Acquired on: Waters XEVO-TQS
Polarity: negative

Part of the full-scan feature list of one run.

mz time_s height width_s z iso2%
223.774 186 4.5e6 35 - -
188.699 186 3.5e6 69 - -
528.438 186 3.2e6 27 - -
238.623 186 3.0e6 33 - -
225.246 186 2.9e6 47 - -
527.926 186 2.7e6 43 - -
528.054 186 2.6e6 43 - -
162.777 186 2.5e6 59 - -
216.285 186 2.5e6 33 - -
188.315 186 2.4e6 41 - -
187.611 186 2.3e6 14 - -
529.718 186 2.1e6 33 - -
118.998 186 1.7e6 29 - -
528.182 188 4.0e6 35 - -
529.846 188 3.5e6 31 - -
529.782 188 3.4e6 18 - -
328.550 188 3.1e6 69 - -
530.422 188 3.1e6 31 - -
231.519 188 2.9e6 12 - -
529.910 188 2.8e6 31 - -
530.230 188 2.8e6 57 - -
530.358 188 2.6e6 53 - -
528.310 188 2.6e6 59 - -
530.486 188 2.4e6 61 - -
531.895 188 2.3e6 33 - -
189.403 188 2.2e6 73 - -
157.017 188 2.1e6 29 - -
532.343 188 2.1e6 61 - -
189.723 190 3.0e6 71 - -
225.374 190 2.9e6 69 - -
187.547 190 2.9e6 55 - -
528.118 190 2.9e6 29 - -
528.246 190 2.8e6 41 - -
530.167 190 2.8e6 61 - -
527.990 190 2.6e6 29 - -
187.867 190 2.6e6 51 - -
156.633 190 2.4e6 8 - -
158.681 190 2.2e6 14 - -
531.767 190 1.6e6 16 - -
223.518 192 6.0e6 82 - -
